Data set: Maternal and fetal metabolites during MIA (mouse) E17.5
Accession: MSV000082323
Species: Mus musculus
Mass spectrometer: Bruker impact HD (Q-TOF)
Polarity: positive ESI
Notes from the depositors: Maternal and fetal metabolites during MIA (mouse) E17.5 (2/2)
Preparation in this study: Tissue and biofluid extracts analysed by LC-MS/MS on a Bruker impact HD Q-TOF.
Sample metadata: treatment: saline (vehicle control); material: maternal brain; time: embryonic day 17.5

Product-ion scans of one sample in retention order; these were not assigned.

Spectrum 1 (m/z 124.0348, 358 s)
80.0500 [1.00]; 83.0632 [0.38]; 97.0288 [0.48]; 100.9700 [0.57]

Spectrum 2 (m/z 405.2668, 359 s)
99.0782 [0.08]; 171.0669 [0.07]; 241.1632 [0.08]; 259.1665 [0.08]; 267.1628 [0.08]; 292.8421 [0.10]; 345.1887 [0.07]; 359.1711 [0.09]; 359.2511 [0.11]; 362.2018 [0.12]
372.1136 [0.08]; 377.2962 [0.10]; 380.8097 [0.07]; 386.4262 [0.10]; 388.3526 [0.10]; 392.0370 [0.08]; 400.2546 [0.08]; 405.2615 [1.00]

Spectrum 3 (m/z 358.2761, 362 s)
97.1036 [0.09]; 123.1163 [0.08]; 168.9885 [0.09]; 213.0010 [0.11]; 251.1523 [0.09]; 254.2826 [0.16]; 255.2701 [0.14]; 270.1059 [0.12]; 303.1928 [0.13]; 311.1820 [0.11]
312.2561 [0.11]; 325.0076 [0.11]; 341.3270 [0.09]; 347.1875 [0.13]; 354.1463 [0.08]; 356.1967 [0.10]; 356.2842 [0.10]; 358.2812 [1.00]

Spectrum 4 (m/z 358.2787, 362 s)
163.0360 [0.13]; 166.9774 [0.10]; 220.1652 [0.13]; 254.2799 [0.33]; 255.2798 [0.10]; 256.0783 [0.12]; 258.9934 [0.13]; 261.0198 [0.11]; 305.1899 [0.12]; 312.2444 [0.10]
314.1545 [0.10]; 315.1944 [0.18]; 320.1985 [0.17]; 341.2482 [0.10]; 343.1714 [0.10]; 356.1888 [0.18]; 356.3015 [0.22]; 358.2782 [1.00]

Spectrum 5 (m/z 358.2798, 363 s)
76.0207 [0.09]; 86.9907 [0.10]; 87.0265 [0.07]; 95.0838 [0.12]; 130.0702 [0.09]; 175.0381 [0.09]; 204.1114 [0.11]; 289.1705 [0.08]; 300.9383 [0.11]; 303.1854 [0.14]
307.1003 [0.09]; 312.2772 [0.18]; 339.2122 [0.14]; 347.6906 [0.09]; 347.9946 [0.08]; 353.2201 [0.08]; 356.2820 [0.16]; 358.2798 [1.00]

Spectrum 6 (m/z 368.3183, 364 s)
83.0877 [0.15]; 86.0609 [1.00]; 87.0429 [0.11]; 104.0371 [0.13]; 141.1291 [0.12]; 203.0297 [0.11]; 224.0167 [0.11]; 226.2580 [0.12]; 254.8804 [0.12]; 257.0810 [0.11]
283.8841 [0.11]; 303.1847 [0.16]; 308.9771 [0.12]; 326.1587 [0.11]; 330.2672 [0.17]; 344.1722 [0.14]; 366.2987 [0.27]; 368.3188 [0.95]

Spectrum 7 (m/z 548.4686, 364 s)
202.0806 [0.04]; 203.1342 [0.05]; 219.1420 [0.06]; 219.1769 [0.39]; 270.2416 [0.04]; 270.2769 [0.19]; 271.2793 [0.07]; 286.2732 [0.04]; 288.2924 [0.04]; 300.1444 [0.04]
325.1040 [0.04]; 345.1346 [0.04]; 372.9360 [0.04]; 454.3824 [0.04]; 526.4957 [0.05]; 526.9694 [0.04]; 546.3847 [0.06]; 548.4666 [1.00]

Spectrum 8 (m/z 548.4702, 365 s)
85.0782 [0.07]; 119.0917 [0.08]; 133.9755 [0.06]; 149.0994 [0.05]; 203.1476 [0.07]; 219.1757 [0.37]; 220.1763 [0.09]; 267.9763 [0.06]; 269.0437 [0.05]; 270.1087 [0.07]
270.2801 [0.34]; 277.0671 [0.07]; 299.9839 [0.07]; 421.4643 [0.06]; 482.0420 [0.05]; 539.4997 [0.07]; 546.4509 [0.07]; 548.4669 [1.00]

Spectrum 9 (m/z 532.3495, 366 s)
109.1029 [0.05]; 119.0317 [0.05]; 136.0623 [1.00]; 137.0641 [0.07]; 233.1934 [0.05]; 233.9754 [0.04]; 265.2577 [0.05]; 350.9821 [0.04]; 357.9634 [0.05]; 397.2983 [0.13]
398.3298 [0.04]; 399.3152 [0.11]; 499.0535 [0.04]; 503.2924 [0.05]; 506.8379 [0.05]; 512.6505 [0.06]; 520.0216 [0.04]; 532.3491 [0.45]

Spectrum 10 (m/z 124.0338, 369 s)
78.0311 [0.35]; 80.0419 [0.29]; 84.9589 [0.62]; 124.0359 [1.00]

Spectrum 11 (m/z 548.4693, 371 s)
184.0764 [0.01]; 203.1462 [0.03]; 219.1763 [0.23]; 219.2230 [0.01]; 220.1765 [0.06]; 241.9078 [0.01]; 259.1693 [0.01]; 269.2924 [0.01]; 270.2797 [0.30]; 271.2863 [0.03]
305.2065 [0.01]; 321.9313 [0.01]; 343.8451 [0.01]; 437.2732 [0.02]; 503.5075 [0.02]; 527.0042 [0.02]; 546.4264 [0.02]; 548.4692 [1.00]

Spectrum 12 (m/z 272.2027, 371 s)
97.0635 [0.09]; 119.0888 [0.11]; 135.0074 [0.07]; 148.0823 [0.08]; 148.1154 [0.17]; 149.0103 [0.07]; 149.1173 [0.06]; 154.9429 [0.06]; 155.0395 [0.09]; 172.1010 [0.09]
179.1390 [0.07]; 188.9850 [0.08]; 196.1072 [0.07]; 208.0249 [0.09]; 214.1591 [0.09]; 255.1314 [0.08]; 263.1197 [0.07]; 272.2040 [1.00]

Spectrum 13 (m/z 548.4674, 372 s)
203.1416 [0.06]; 209.0766 [0.01]; 219.1744 [0.25]; 220.1778 [0.03]; 270.2479 [0.02]; 270.2805 [0.23]; 271.2773 [0.03]; 288.2897 [0.02]; 373.2097 [0.01]; 472.4989 [0.01]
499.3502 [0.01]; 526.4956 [0.01]; 527.9886 [0.02]; 529.4942 [0.01]; 531.5602 [0.01]; 537.0136 [0.01]; 546.4634 [0.02]; 548.4677 [1.00]

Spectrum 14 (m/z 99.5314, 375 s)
87.0033 [0.40]; 88.0095 [0.58]; 88.0225 [0.94]; 96.0124 [0.35]; 97.0285 [1.00]; 98.0096 [0.31]

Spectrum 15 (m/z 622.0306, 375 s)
183.9514 [0.02]; 184.0722 [0.04]; 212.9102 [0.02]; 243.9416 [0.02]; 245.9419 [0.04]; 246.9214 [0.03]; 289.9406 [0.03]; 331.9486 [0.03]; 332.9402 [0.02]; 393.9528 [0.03]
393.9794 [0.04]; 415.9792 [0.02]; 475.9944 [0.03]; 477.9830 [0.03]; 540.0078 [0.10]; 541.0185 [0.03]; 558.0095 [0.03]; 622.0284 [1.00]

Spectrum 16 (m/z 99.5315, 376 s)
82.9426 [0.15]; 87.9628 [0.32]; 88.0228 [0.80]; 90.9512 [0.15]; 97.0038 [0.29]; 97.0264 [1.00]

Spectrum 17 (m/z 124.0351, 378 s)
84.9617 [1.00]; 97.0220 [1.00]; 101.0280 [0.89]; 114.0200 [0.68]; 116.9720 [0.97]; 120.9977 [1.00]; 124.0380 [0.71]

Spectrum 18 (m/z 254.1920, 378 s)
97.1022 [0.02]; 97.8883 [0.03]; 113.1296 [0.02]; 145.9972 [0.02]; 153.1276 [0.05]; 162.1270 [0.10]; 163.1329 [0.05]; 177.1153 [0.02]; 177.1492 [0.07]; 202.9695 [0.03]
211.9586 [0.02]; 215.0179 [0.03]; 219.1928 [0.02]; 224.1522 [0.04]; 225.1548 [0.05]; 237.2192 [0.04]; 242.1398 [0.02]; 254.1908 [1.00]

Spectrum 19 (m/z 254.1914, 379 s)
95.0822 [0.02]; 111.0768 [0.02]; 119.0843 [0.04]; 143.1059 [0.03]; 162.0825 [0.02]; 162.1269 [0.08]; 177.1539 [0.11]; 189.0024 [0.02]; 193.9790 [0.02]; 197.9181 [0.02]
208.1105 [0.02]; 211.9883 [0.02]; 215.9583 [0.02]; 219.2101 [0.04]; 227.9304 [0.03]; 230.1223 [0.02]; 240.2410 [0.02]; 254.1915 [1.00]

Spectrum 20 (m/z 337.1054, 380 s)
175.9118 [0.10]; 183.9175 [0.11]; 231.1577 [0.09]; 253.9570 [0.13]; 259.0209 [0.08]; 266.9479 [0.16]; 276.0795 [0.08]; 278.2223 [0.12]; 284.1005 [0.11]; 294.0838 [0.09]
304.9933 [0.07]; 311.1979 [0.19]; 312.9073 [0.14]; 317.6646 [0.12]; 317.7675 [0.14]; 334.9474 [0.12]; 335.1634 [0.07]; 337.1078 [1.00]

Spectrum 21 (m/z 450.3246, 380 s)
117.9936 [0.05]; 120.0089 [0.13]; 138.0231 [0.98]; 139.0191 [0.10]; 141.1618 [0.05]; 180.0319 [0.05]; 198.0446 [0.10]; 200.0382 [0.06]; 234.8850 [0.06]; 359.6593 [0.06]
395.0280 [0.06]; 399.2270 [0.07]; 402.9703 [0.06]; 404.9382 [0.07]; 406.8917 [0.07]; 447.4078 [0.06]; 448.2671 [0.11]; 450.3270 [1.00]

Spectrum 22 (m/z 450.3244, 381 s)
138.0226 [0.72]; 145.0442 [0.05]; 198.0408 [0.14]; 215.0434 [0.05]; 225.0040 [0.05]; 297.9147 [0.07]; 338.0760 [0.04]; 352.8519 [0.05]; 372.3486 [0.05]; 382.9397 [0.05]
396.4783 [0.05]; 396.9683 [0.05]; 411.7553 [0.05]; 420.0079 [0.05]; 442.8025 [0.05]; 447.3089 [0.05]; 448.2928 [0.05]; 450.3243 [1.00]

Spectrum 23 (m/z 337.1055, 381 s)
80.9489 [0.10]; 97.1017 [0.12]; 168.9863 [0.10]; 169.0550 [0.10]; 177.0120 [0.12]; 197.0990 [0.08]; 199.1264 [0.17]; 204.0408 [0.12]; 241.0414 [0.09]; 246.0391 [0.08]
272.0023 [0.08]; 274.0542 [0.13]; 290.1924 [0.08]; 295.1846 [0.11]; 295.9097 [0.12]; 318.2441 [0.11]; 334.9626 [0.09]; 337.1050 [1.00]

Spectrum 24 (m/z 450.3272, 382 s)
118.9260 [0.08]; 122.9395 [0.06]; 124.0122 [0.07]; 138.0236 [1.00]; 140.0240 [0.06]; 180.0240 [0.08]; 198.0450 [0.21]; 214.0034 [0.09]; 307.1169 [0.09]; 340.3000 [0.06]
360.2772 [0.06]; 367.7403 [0.07]; 372.1402 [0.07]; 393.1916 [0.08]; 413.0585 [0.07]; 414.3196 [0.07]; 448.2466 [0.07]; 450.3273 [0.90]

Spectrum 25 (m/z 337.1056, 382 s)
89.0593 [0.18]; 135.9724 [0.08]; 174.9644 [0.12]; 175.9733 [0.10]; 207.1790 [0.11]; 213.1547 [0.09]; 219.0150 [0.09]; 279.9291 [0.17]; 298.8037 [0.13]; 299.0561 [0.08]
302.6875 [0.15]; 303.7452 [0.16]; 307.8146 [0.11]; 313.1973 [0.18]; 329.2020 [0.17]; 330.0209 [0.17]; 335.2703 [0.09]; 337.1076 [1.00]

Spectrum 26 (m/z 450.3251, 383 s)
131.0012 [0.13]; 138.0220 [1.00]; 166.9778 [0.10]; 168.0624 [0.10]; 176.0379 [0.12]; 188.9633 [0.09]; 198.0453 [0.25]; 226.0817 [0.10]; 263.0118 [0.10]; 264.0797 [0.14]
292.9706 [0.14]; 324.8612 [0.09]; 359.1951 [0.11]; 374.9379 [0.12]; 401.7841 [0.10]; 402.3814 [0.10]; 425.0200 [0.13]; 450.3311 [0.66]

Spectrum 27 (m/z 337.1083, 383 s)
83.0877 [0.14]; 135.9777 [0.10]; 162.9382 [0.09]; 178.0972 [0.12]; 193.0039 [0.10]; 228.8497 [0.10]; 240.2675 [0.11]; 249.9518 [0.11]; 250.8885 [0.08]; 297.1407 [0.11]
303.1353 [0.18]; 317.7114 [0.21]; 322.1972 [0.09]; 329.2063 [0.11]; 330.2007 [0.11]; 330.8522 [0.13]; 335.1344 [0.13]; 337.1061 [1.00]

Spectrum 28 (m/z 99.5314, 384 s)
87.0034 [1.00]; 88.0236 [0.80]; 92.9487 [0.24]; 96.0136 [0.30]; 97.0095 [0.30]; 97.0280 [0.35]

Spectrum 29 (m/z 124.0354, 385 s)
116.9693 [1.00]

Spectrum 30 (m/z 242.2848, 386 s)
89.0611 [0.06]; 150.9948 [0.07]; 178.9598 [0.06]; 196.9698 [0.05]; 200.1038 [0.07]; 206.0019 [0.07]; 217.9906 [0.04]; 220.8969 [0.04]; 222.0493 [0.05]; 222.9943 [0.04]
229.0996 [0.05]; 242.2875 [1.00]

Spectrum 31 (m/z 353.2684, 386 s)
83.0860 [0.18]; 95.0876 [0.16]; 135.0627 [0.13]; 140.0721 [0.11]; 140.8971 [0.11]; 149.0987 [0.14]; 214.0716 [0.13]; 232.1452 [0.12]; 311.0267 [0.11]; 313.2953 [0.15]
331.2495 [0.14]; 331.3071 [0.19]; 334.3079 [0.13]; 337.3206 [0.21]; 348.1968 [0.12]; 350.3339 [0.11]; 351.2339 [0.44]; 353.2732 [1.00]

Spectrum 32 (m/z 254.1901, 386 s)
95.0861 [0.13]; 135.1151 [0.13]; 136.9312 [0.14]; 154.9999 [0.13]; 162.1276 [0.14]; 163.1490 [0.21]; 172.1116 [0.10]; 180.0829 [0.13]; 187.1127 [0.13]; 189.0435 [0.13]
190.9636 [0.18]; 199.1388 [0.10]; 211.9545 [0.12]; 212.1343 [0.18]; 217.0927 [0.11]; 220.0450 [0.18]; 225.1489 [0.15]; 254.1912 [1.00]

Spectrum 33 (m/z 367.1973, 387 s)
161.1307 [0.03]; 163.0379 [0.04]; 171.0717 [0.03]; 175.0271 [0.05]; 179.0625 [0.03]; 199.0661 [0.03]; 209.0515 [0.05]; 221.0643 [0.04]; 295.1223 [0.08]; 311.1604 [0.04]
311.3014 [0.06]; 329.2512 [0.06]; 344.9865 [0.03]; 347.1558 [0.04]; 349.2415 [0.04]; 362.9727 [0.04]; 365.1385 [0.07]; 367.1936 [1.00]

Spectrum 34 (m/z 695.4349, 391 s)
167.0720 [0.02]; 184.0732 [0.03]; 262.0869 [0.02]; 329.1488 [0.02]; 367.1288 [0.07]; 367.1946 [1.00]; 368.1969 [0.34]; 369.2006 [0.11]; 385.2105 [0.14]; 385.9131 [0.03]
594.7177 [0.03]; 612.2667 [0.03]; 612.3218 [0.04]; 641.3340 [0.03]; 691.4706 [0.03]; 692.0947 [0.02]; 692.4541 [0.03]; 693.3943 [0.05]

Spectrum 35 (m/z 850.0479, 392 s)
245.9274 [0.04]; 247.9306 [0.04]; 287.7950 [0.05]; 319.9371 [0.07]; 451.9558 [0.06]; 501.0604 [0.04]; 519.2619 [0.10]; 563.9744 [0.05]; 648.0214 [0.04]; 655.9695 [0.07]
675.6973 [0.05]; 675.9691 [0.09]; 676.0098 [0.09]; 676.9820 [0.09]; 807.9997 [1.00]; 809.0074 [0.09]; 810.0024 [0.07]; 850.0415 [0.38]

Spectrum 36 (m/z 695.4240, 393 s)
163.1185 [0.07]; 183.0397 [0.06]; 267.0078 [0.06]; 301.1806 [0.07]; 307.1684 [0.05]; 351.2308 [0.06]; 367.1441 [0.07]; 367.1938 [1.00]; 368.2105 [0.07]; 369.2036 [0.09]
385.2080 [0.06]; 612.3325 [0.07]; 618.8107 [0.06]; 641.3171 [0.12]; 641.3440 [0.09]; 679.8894 [0.06]; 692.4460 [0.07]; 695.4194 [0.74]

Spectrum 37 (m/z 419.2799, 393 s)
164.9954 [0.07]; 166.9959 [0.06]; 184.8915 [0.06]; 186.9406 [0.06]; 217.0013 [0.06]; 221.1524 [0.09]; 239.0294 [0.15]; 261.0450 [0.06]; 279.1179 [0.08]; 302.8069 [0.06]
304.9297 [0.08]; 344.1291 [0.08]; 351.0379 [0.07]; 370.9118 [0.06]; 378.8844 [0.10]; 382.1665 [0.08]; 385.1682 [0.10]; 419.2770 [1.00]

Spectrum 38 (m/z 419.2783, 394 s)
98.9823 [0.11]; 110.9821 [0.11]; 181.0218 [0.11]; 193.2002 [0.12]; 213.1150 [0.09]; 215.0292 [0.09]; 217.0209 [0.14]; 221.0019 [0.10]; 313.0096 [0.10]; 329.1934 [0.13]
342.9648 [0.17]; 343.1942 [0.11]; 347.8973 [0.10]; 382.9957 [0.15]; 383.2211 [0.12]; 391.0235 [0.13]; 393.6555 [0.12]; 419.2734 [1.00]

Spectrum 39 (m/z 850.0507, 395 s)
174.0090 [0.05]; 320.9230 [0.06]; 338.9814 [0.05]; 538.2792 [0.06]; 539.9897 [0.06]; 583.9742 [0.07]; 655.0274 [0.06]; 663.0104 [0.06]; 675.9816 [0.13]; 693.9755 [0.06]
695.9710 [0.06]; 735.1262 [0.05]; 808.0023 [1.00]; 808.9987 [0.17]; 809.9996 [0.07]; 823.1307 [0.06]; 848.5505 [0.07]; 850.0489 [0.61]

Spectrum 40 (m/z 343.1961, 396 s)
81.0724 [0.05]; 95.0773 [0.06]; 107.0869 [0.09]; 115.0840 [0.06]; 147.0155 [0.07]; 157.1193 [0.05]; 163.1450 [0.05]; 185.0530 [0.06]; 197.0474 [0.05]; 202.0585 [0.05]
203.0548 [0.07]; 229.0721 [0.14]; 265.1520 [0.07]; 283.2692 [0.06]; 305.2509 [0.09]; 321.9272 [0.05]; 341.0557 [0.05]; 343.1964 [1.00]

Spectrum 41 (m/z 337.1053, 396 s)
86.0971 [0.09]; 95.0640 [0.14]; 99.0828 [0.16]; 138.1418 [0.15]; 152.9719 [0.17]; 157.0190 [0.11]; 207.0757 [0.10]; 236.0237 [0.09]; 273.9581 [0.10]; 290.9175 [0.12]
293.0612 [0.10]; 298.9523 [0.11]; 298.9830 [0.10]; 304.2176 [0.14]; 335.0974 [0.13]; 335.2116 [0.17]; 335.2461 [0.12]; 337.1079 [1.00]

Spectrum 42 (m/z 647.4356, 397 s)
201.0504 [0.02]; 343.1957 [1.00]; 344.1982 [0.16]; 345.2058 [0.04]; 361.2060 [0.85]; 362.2107 [0.19]; 363.2044 [0.03]; 379.2166 [0.02]; 647.4434 [0.05]

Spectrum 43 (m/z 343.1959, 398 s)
81.0683 [0.03]; 135.1192 [0.07]; 136.9944 [0.03]; 163.0738 [0.04]; 177.1676 [0.03]; 195.0707 [0.04]; 197.0475 [0.03]; 205.0666 [0.03]; 209.0344 [0.03]; 215.0571 [0.04]
282.9763 [0.06]; 283.2709 [0.04]; 287.2365 [0.11]; 301.1583 [0.03]; 305.1417 [0.04]; 305.2486 [0.09]; 341.2594 [0.05]; 343.1949 [1.00]

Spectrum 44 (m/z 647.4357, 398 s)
343.1952 [1.00]; 344.2005 [0.22]; 361.2068 [0.52]; 362.2060 [0.13]; 363.2194 [0.03]; 365.1979 [0.03]; 647.4329 [0.07]

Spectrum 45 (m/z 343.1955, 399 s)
144.0630 [0.04]; 157.1022 [0.04]; 169.0982 [0.03]; 193.0481 [0.04]; 205.1622 [0.03]; 211.0724 [0.03]; 223.1661 [0.04]; 228.1013 [0.03]; 247.1314 [0.03]; 263.1039 [0.03]
265.1411 [0.04]; 281.1025 [0.03]; 296.1359 [0.03]; 305.2507 [0.07]; 309.6999 [0.03]; 322.9312 [0.03]; 341.2705 [0.03]; 343.1946 [1.00]

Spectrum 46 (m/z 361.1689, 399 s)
155.0020 [0.28]; 161.9877 [0.19]; 167.0450 [0.24]; 177.0217 [0.23]; 183.0317 [0.20]; 189.0092 [0.26]; 199.0146 [0.20]; 208.0211 [0.25]; 223.0271 [0.24]; 225.0329 [0.29]
229.0364 [0.26]; 235.0272 [0.28]; 267.0535 [0.23]; 289.0789 [0.20]; 342.2466 [0.28]; 344.2010 [0.29]; 359.1682 [0.55]; 361.1703 [1.00]

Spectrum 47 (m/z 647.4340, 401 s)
121.1059 [0.02]; 157.1077 [0.02]; 343.1419 [0.06]; 343.1959 [1.00]; 344.2013 [0.28]; 345.1970 [0.04]; 347.1866 [0.03]; 347.9428 [0.03]; 361.2059 [0.78]; 362.2099 [0.13]
363.2075 [0.05]; 363.2510 [0.02]; 405.2566 [0.03]; 505.4137 [0.02]; 588.5115 [0.02]; 647.4321 [0.10]

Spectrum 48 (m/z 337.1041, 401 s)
124.0878 [0.07]; 177.0119 [0.05]; 190.1101 [0.07]; 192.8950 [0.05]; 192.9200 [0.05]; 216.0908 [0.05]; 221.0437 [0.06]; 229.1791 [0.03]; 235.0794 [0.06]; 279.2755 [0.06]
319.2965 [0.09]; 335.1559 [0.09]; 335.1841 [0.05]; 337.1069 [1.00]

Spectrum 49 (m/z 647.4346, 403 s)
189.0344 [0.05]; 229.0739 [0.06]; 292.1564 [0.05]; 343.1945 [1.00]; 344.1981 [0.15]; 345.1856 [0.08]; 351.1405 [0.06]; 355.2204 [0.05]; 361.2051 [0.66]; 362.2115 [0.17]
385.3496 [0.08]; 437.4243 [0.06]; 554.2106 [0.06]; 554.2700 [0.05]; 559.8971 [0.07]; 622.9064 [0.06]; 631.4100 [0.05]; 644.9665 [0.06]

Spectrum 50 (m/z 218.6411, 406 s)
80.9482 [0.18]; 83.0873 [0.12]; 97.0632 [0.10]; 109.1022 [0.05]; 131.0012 [0.22]; 134.9965 [0.11]; 149.0110 [0.32]; 156.9920 [0.17]; 163.1854 [0.16]; 171.9860 [0.12]
174.8172 [0.13]; 177.0102 [0.10]; 185.0359 [0.11]; 193.0113 [0.15]; 196.0988 [0.13]; 207.1362 [1.00]; 216.1348 [0.14]; 217.1045 [0.10]

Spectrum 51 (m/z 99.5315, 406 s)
79.0172 [0.28]; 88.0038 [0.30]; 88.0234 [0.74]; 90.9476 [0.19]; 96.0092 [0.30]; 96.9935 [0.24]; 97.0106 [1.00]; 97.0275 [0.27]; 98.0087 [0.32]

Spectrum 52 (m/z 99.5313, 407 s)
88.0056 [0.50]; 88.0221 [0.38]; 96.0097 [0.50]; 97.0103 [1.00]; 97.0284 [0.59]

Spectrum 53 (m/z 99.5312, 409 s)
74.9356 [0.15]; 88.0055 [0.66]; 88.0232 [1.00]; 90.9489 [0.25]; 97.0114 [0.49]; 97.0290 [0.93]

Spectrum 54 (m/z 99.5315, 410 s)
74.9376 [0.30]; 88.0076 [0.55]; 88.0262 [0.77]; 96.0120 [0.29]; 97.0102 [1.00]; 97.0302 [0.36]; 98.0091 [0.57]

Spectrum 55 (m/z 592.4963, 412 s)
137.0964 [0.05]; 162.1033 [0.04]; 175.1091 [0.06]; 237.1485 [0.04]; 265.1434 [0.07]; 269.9798 [0.04]; 298.3105 [0.28]; 313.8390 [0.04]; 321.2152 [0.08]; 354.9932 [0.05]
403.9022 [0.05]; 416.8194 [0.05]; 421.1125 [0.04]; 446.1018 [0.04]; 490.9802 [0.06]; 526.6536 [0.04]; 567.2934 [0.05]; 592.4934 [1.00]

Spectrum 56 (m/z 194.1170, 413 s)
95.0499 [0.10]; 107.0489 [0.08]; 135.0014 [0.05]; 135.0484 [0.18]; 135.9282 [0.10]; 151.9355 [0.06]; 167.0172 [0.08]; 167.0540 [0.12]; 167.0793 [0.06]; 167.9970 [0.11]
169.9943 [0.06]; 172.9787 [0.08]; 178.9619 [0.12]; 188.9947 [0.08]; 190.9094 [0.04]; 191.0349 [0.15]; 194.1194 [1.00]

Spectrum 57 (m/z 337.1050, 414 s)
85.1023 [0.08]; 156.0814 [0.09]; 161.0095 [0.10]; 190.9624 [0.08]; 195.0006 [0.07]; 201.0048 [0.06]; 204.0185 [0.06]; 218.8847 [0.09]; 219.9262 [0.16]; 230.8856 [0.09]
246.9169 [0.08]; 266.9430 [0.09]; 278.2544 [0.08]; 312.9763 [0.07]; 321.2784 [0.07]; 333.8794 [0.09]; 335.2254 [0.04]; 337.1058 [1.00]

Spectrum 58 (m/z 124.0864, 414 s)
79.0156 [0.17]; 84.9575 [0.22]; 99.0202 [0.30]; 100.0319 [0.52]; 109.0364 [0.32]; 109.0672 [0.44]; 124.0839 [1.00]

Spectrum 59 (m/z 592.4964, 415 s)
127.0374 [0.02]; 184.9903 [0.02]; 204.9969 [0.02]; 298.3112 [0.23]; 299.3110 [0.05]; 299.3432 [0.02]; 321.2036 [0.05]; 351.2260 [0.02]; 351.8522 [0.02]; 367.3407 [0.02]
380.4107 [0.02]; 382.0371 [0.02]; 409.8269 [0.02]; 430.0113 [0.02]; 433.7099 [0.02]; 444.1575 [0.02]; 503.0546 [0.02]; 592.4957 [1.00]

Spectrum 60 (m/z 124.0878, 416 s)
123.0561 [1.00]; 123.0812 [0.15]; 124.0384 [0.07]; 124.0830 [0.20]

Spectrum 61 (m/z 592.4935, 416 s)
123.0636 [0.04]; 128.0490 [0.08]; 221.1153 [0.03]; 258.0482 [0.04]; 298.3146 [0.37]; 299.3184 [0.07]; 321.1997 [0.04]; 352.9256 [0.03]; 380.9034 [0.03]; 417.8344 [0.03]
435.1905 [0.03]; 531.8115 [0.03]; 547.9781 [0.03]; 552.8096 [0.03]; 552.9800 [0.03]; 565.1423 [0.03]; 590.3848 [0.04]; 592.4963 [1.00]

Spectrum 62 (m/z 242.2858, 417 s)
119.0597 [0.03]; 121.0324 [0.04]; 127.1117 [0.03]; 129.0717 [0.03]; 157.0211 [0.02]; 185.0595 [0.03]; 185.9351 [0.05]; 195.0619 [0.04]; 195.1035 [0.03]; 199.0498 [0.03]
206.9850 [0.03]; 216.0561 [0.02]; 217.9934 [0.02]; 220.9579 [0.03]; 228.9470 [0.03]; 229.0806 [0.04]; 237.9913 [0.03]; 242.2869 [1.00]

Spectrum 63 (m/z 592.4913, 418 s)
173.0333 [0.03]; 182.9538 [0.03]; 194.1058 [0.03]; 264.9086 [0.04]; 280.3043 [0.03]; 293.0855 [0.03]; 298.3115 [0.38]; 299.3207 [0.03]; 321.2115 [0.07]; 322.2084 [0.08]
345.7065 [0.03]; 491.7335 [0.03]; 530.9992 [0.03]; 541.4829 [0.03]; 548.8085 [0.03]; 558.8693 [0.04]; 590.9761 [0.03]; 592.4970 [1.00]

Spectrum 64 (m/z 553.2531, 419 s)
120.0910 [0.05]; 198.9209 [0.04]; 296.9759 [0.05]; 377.0550 [0.04]; 383.4028 [0.06]; 383.7042 [0.05]; 416.2139 [0.05]; 419.1817 [0.09]; 450.3599 [0.05]; 462.3830 [0.05]
479.8059 [0.05]; 522.9244 [0.06]; 527.8684 [0.05]; 527.9874 [0.16]; 537.0002 [0.11]; 537.9924 [0.05]; 540.4986 [0.06]; 553.2567 [1.00]

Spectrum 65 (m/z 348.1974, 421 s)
78.0022 [0.03]; 119.0879 [0.03]; 149.0103 [0.04]; 161.0978 [0.03]; 176.1473 [0.03]; 203.1445 [0.14]; 211.0079 [0.03]; 219.1750 [0.67]; 220.1806 [0.04]; 257.9626 [0.03]
273.1631 [0.04]; 275.0972 [0.03]; 317.1442 [0.05]; 327.0446 [0.03]; 335.1539 [0.23]; 336.1689 [0.03]; 339.1523 [0.03]; 348.1977 [1.00]

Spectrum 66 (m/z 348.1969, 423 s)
147.0724 [0.03]; 147.1027 [0.02]; 153.9342 [0.02]; 187.0347 [0.03]; 197.9542 [0.03]; 203.1452 [0.17]; 219.1754 [0.76]; 220.1786 [0.08]; 254.1198 [0.02]; 262.8015 [0.02]
263.1389 [0.02]; 281.0649 [0.03]; 299.1579 [0.03]; 317.1400 [0.03]; 317.3139 [0.03]; 335.1537 [0.31]; 336.1613 [0.04]; 348.1967 [1.00]

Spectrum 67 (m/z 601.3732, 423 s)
83.0486 [0.14]; 149.0595 [0.18]; 159.0786 [0.10]; 163.1110 [0.54]; 219.1762 [0.22]; 267.1247 [0.94]; 323.1872 [1.00]; 324.1827 [0.15]; 415.1767 [0.10]; 416.1863 [0.13]
433.1854 [0.37]; 434.2041 [0.14]; 471.2435 [0.10]; 472.2466 [0.11]; 489.2457 [0.50]; 527.2972 [0.27]; 528.2980 [0.14]; 545.3055 [0.30]

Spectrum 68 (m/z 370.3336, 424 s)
86.0307 [0.08]; 86.0589 [0.41]; 87.0630 [0.08]; 104.0704 [0.19]; 105.0789 [0.08]; 124.9895 [0.08]; 195.0464 [0.11]; 219.1765 [0.15]; 220.1802 [0.12]; 227.1279 [0.08]
254.9527 [0.09]; 260.1771 [0.10]; 267.2782 [0.12]; 335.1572 [0.10]; 348.1967 [0.19]; 348.7057 [0.16]; 353.1676 [0.19]; 370.3347 [1.00]

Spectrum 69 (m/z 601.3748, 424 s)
149.0608 [0.10]; 163.1108 [0.57]; 219.1740 [0.09]; 267.1237 [0.97]; 268.1240 [0.13]; 323.1882 [1.00]; 324.1930 [0.14]; 388.9402 [0.10]; 415.1772 [0.17]; 433.1872 [0.53]
471.2373 [0.23]; 489.2531 [0.47]; 490.2538 [0.29]; 527.2958 [0.35]; 528.3014 [0.20]; 529.3058 [0.15]; 545.3110 [0.13]; 546.3126 [0.17]

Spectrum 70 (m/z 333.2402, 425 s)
149.0522 [0.03]; 150.0588 [0.04]; 180.9875 [0.08]; 222.0258 [0.06]; 227.0193 [0.04]; 232.8830 [0.05]; 241.9789 [0.07]; 256.0514 [0.07]; 262.8914 [0.09]; 290.8129 [0.06]
301.1245 [0.08]; 309.8964 [0.05]; 313.1824 [0.04]; 327.9751 [0.06]; 331.2045 [0.22]; 333.2427 [1.00]

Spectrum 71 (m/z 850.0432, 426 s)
87.0436 [0.09]; 184.0770 [0.15]; 227.9270 [0.05]; 236.9646 [0.06]; 288.9889 [0.06]; 336.1635 [0.05]; 413.7475 [0.05]; 563.9746 [0.07]; 655.9749 [0.10]; 675.9878 [0.08]
679.4160 [0.07]; 680.4296 [0.06]; 790.9984 [0.05]; 808.0042 [1.00]; 809.0009 [0.26]; 846.4625 [0.08]; 846.5827 [0.06]; 850.0442 [0.51]

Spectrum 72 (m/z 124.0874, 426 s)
100.0331 [0.40]; 124.0871 [1.00]

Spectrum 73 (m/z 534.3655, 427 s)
115.9595 [0.06]; 119.0894 [0.06]; 136.0617 [1.00]; 137.1315 [0.06]; 154.8863 [0.07]; 184.1024 [0.07]; 184.8964 [0.06]; 220.9068 [0.08]; 229.9846 [0.06]; 264.1323 [0.06]
296.8393 [0.06]; 320.8514 [0.07]; 342.2447 [0.07]; 392.3098 [0.06]; 399.3121 [0.12]; 477.4933 [0.10]; 532.2765 [0.08]; 534.3596 [0.43]

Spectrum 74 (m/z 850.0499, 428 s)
144.0691 [0.04]; 210.9229 [0.06]; 216.9511 [0.04]; 246.9189 [0.07]; 264.2849 [0.05]; 359.9596 [0.05]; 523.0062 [0.04]; 543.9646 [0.09]; 582.5330 [0.07]; 649.8597 [0.05]
655.9712 [0.06]; 675.9787 [0.07]; 761.4258 [0.05]; 775.0478 [0.05]; 807.9994 [1.00]; 809.0045 [0.17]; 848.3937 [0.04]; 850.0527 [0.26]
